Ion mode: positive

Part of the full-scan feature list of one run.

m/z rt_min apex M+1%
405.991 1.47 4.7e1 -
452.996 1.47 3.2e1 -
130.052 1.47 2.3e1 -
187.029 1.47 2.3e1 -
673.184 1.48 3.1e1 -
322.590 1.48 2.7e1 -
323.084 1.48 2.2e1 -
189.129 1.49 4.1e1 -
175.031 1.49 3.4e1 -
335.957 1.49 3.0e1 -
683.943 1.49 1.9e1 -
201.962 1.50 2.8e1 -
261.061 1.50 1.9e1 -
215.023 1.51 3.8e1 -
263.964 1.51 2.7e1 -
451.994 1.51 2.0e1 -
127.045 1.51 1.1e1 -
175.115 1.51 2.2e1 -
189.044 1.51 2.1e1 -
104.106 1.51 1.2e1 -
143.960 1.51 1.2e1 -
143.966 1.53 1.4e1 -
291.969 1.55 1.8e1 -
332.147 1.55 1.4e1 -
256.133 1.56 2.9e1 -
130.974 1.56 2.6e1 -
152.066 1.58 1.0e1 -
130.970 1.59 3.7e1 -
130.053 1.59 3.6e1 -
129.025 1.59 1.7e1 -
186.966 1.59 1.4e1 -
114.973 1.61 1.5e1 -
228.971 1.62 4.7e1 -
147.045 1.65 1.1e1 -
323.091 1.67 1.8e1 -
186.961 1.67 1.4e1 -
158.008 1.67 1.3e1 -
643.181 1.67 3.1e1 -
121.069 1.67 2.4e1 -
229.161 1.67 1.8e1 -
182.090 1.68 2.7e1 -
322.592 1.69 3.3e1 -
124.055 1.69 2.5e1 -
514.133 1.70 2.8e1 -
644.188 1.70 1.2e1 -
130.969 1.71 2.8e1 -
330.071 1.71 2.3e1 -
130.054 1.73 3.4e1 -
143.966 1.74 1.8e1 -
190.081 1.74 1.1e1 -
257.572 1.74 1.0e1 -
145.935 1.78 1.9e1 -
186.964 1.78 1.6e1 -
111.030 1.78 1.2e1 -
117.939 1.78 1.3e1 -
141.964 1.79 5.6e1 -
117.943 1.79 1.3e1 -
128.957 1.80 3.4e1 -
322.089 1.81 5.3e1 -
333.137 1.82 2.4e1 -
158.009 1.83 1.2e1 -
229.158 1.85 4.3e1 -
113.968 1.86 4.2e1 -
119.055 1.87 3.7e1 -
334.034 1.87 1.1e1 -
189.962 1.88 4.9e1 -
290.988 1.88 4.6e1 -
666.084 1.88 3.1e1 -
119.051 1.88 3.1e1 -
379.048 1.88 1.9e1 -
643.176 1.88 1.5e1 -
152.062 1.89 4.1e1 -
219.140 1.89 3.0e1 -
298.573 1.89 2.5e1 44
247.137 1.90 2.4e1 -
241.164 1.91 2.7e1 -
189.128 1.92 2.0e1 -
142.053 1.92 1.9e1 -
169.019 1.93 3.5e1 -
133.112 1.95 3.6e1 -
241.164 1.98 2.2e1 -
247.135 1.98 2.1e1 -
186.966 1.98 1.9e1 -
158.010 2.00 2.3e1 -
116.076 2.02 3.0e1 -
130.972 2.07 3.5e1 -
186.962 2.07 1.8e1 -
114.975 2.08 1.3e1 -
112.962 2.13 1.1e1 -
113.967 2.17 5.2e1 -
261.154 2.18 4.5e1 -
145.053 2.18 1.0e1 -
143.965 2.18 1.0e1 -
186.965 2.19 2.0e1 -
102.018 2.21 1.1e1 -
145.931 2.26 1.4e1 -
139.030 2.26 1.0e1 -
203.145 2.27 3.6e1 -
158.008 2.29 1.9e1 -
111.022 2.30 2.1e1 -
307.090 2.30 1.0e1 -
114.975 2.31 1.6e1 -
189.128 2.32 2.3e1 -
141.963 2.33 5.1e1 -
179.052 2.36 1.3e1 -
139.032 2.38 1.4e1 -
115.971 2.38 1.1e1 -
120.085 2.38 1.0e1 -
217.158 2.39 3.7e1 -
179.056 2.40 1.8e1 -
130.014 2.40 1.4e1 -
128.955 2.41 4.3e1 -
305.123 2.41 2.8e1 -
158.011 2.41 2.0e1 -
328.209 2.42 3.0e1 -
321.102 2.42 1.5e1 -
158.007 2.44 2.3e1 -
169.054 2.44 3.3e1 -
145.940 2.45 1.3e1 -
102.019 2.47 1.1e1 -
111.026 2.48 1.7e1 -
443.169 2.49 1.1e1 -
145.935 2.49 1.2e1 -
189.962 2.51 1.4e1 -
141.965 2.52 4.1e1 -
131.054 2.55 4.9e1 -
103.057 2.55 2.9e1 -
745.383 2.55 1.0e1 -
434.166 2.59 2.2e1 -
311.131 2.60 3.2e1 -
128.957 2.62 4.4e1 -
114.976 2.64 1.3e1 -
102.018 2.64 1.1e1 -
370.003 2.65 5.4e1 -
422.169 2.65 1.8e1 -
155.040 2.66 3.1e1 -
281.162 2.66 5.6e1 -
157.136 2.66 1.0e1 -
186.962 2.67 2.8e1 -
145.936 2.67 1.2e1 -
145.933 2.68 1.7e1 -
141.963 2.69 4.3e1 -
221.127 2.70 3.3e1 -
117.938 2.70 1.3e1 -
404.157 2.71 5.3e1 -
308.097 2.72 3.7e1 -
201.130 2.73 1.1e1 -
279.138 2.74 2.0e1 -
130.971 2.75 5.4e1 -
158.091 2.77 1.0e1 -
331.007 2.78 3.0e1 -
260.168 2.78 2.0e1 -
274.187 2.79 1.0e1 -
114.974 2.82 1.1e1 -
158.008 2.82 3.0e1 -
102.020 2.83 1.0e1 -
259.054 2.86 2.9e1 -
184.990 2.86 1.1e1 -
231.970 2.86 1.0e1 -
143.123 2.87 1.0e1 -
229.163 2.89 1.1e1 -
102.023 2.90 1.0e1 -
141.966 2.92 3.6e1 -
135.107 2.93 2.6e1 -
342.214 2.93 5.1e1 -
186.965 2.95 2.8e1 -
235.073 2.99 1.2e1 -
143.966 2.99 1.1e1 -
298.104 3.04 2.4e1 -
117.942 3.04 1.3e1 -
186.962 3.06 2.7e1 -
102.014 3.06 1.1e1 -
117.940 3.07 1.0e1 -
112.962 3.08 1.1e1 -
112.020 3.09 1.2e1 -
229.158 3.12 4.3e1 -
111.986 3.12 1.5e1 -
145.934 3.13 1.5e1 -
114.977 3.17 1.1e1 -
158.006 3.18 3.8e1 -
166.092 3.19 1.2e1 -
141.964 3.20 4.6e1 -
111.023 3.20 2.4e1 -
442.029 3.22 1.1e1 -
115.968 3.22 1.1e1 -
353.096 3.23 3.3e1 -
140.054 3.23 1.6e1 -
307.175 3.24 5.1e1 -
114.974 3.26 1.4e1 -
112.962 3.27 1.3e1 -
130.014 3.28 1.2e1 -
186.963 3.30 3.3e1 -
494.167 3.31 1.2e1 -
130.971 3.31 5.0e1 -
277.130 3.31 2.3e1 -
171.071 3.31 1.3e1 -
112.967 3.32 1.6e1 -
111.993 3.32 1.2e1 -
156.973 3.33 1.1e1 -
261.147 3.35 2.0e1 -
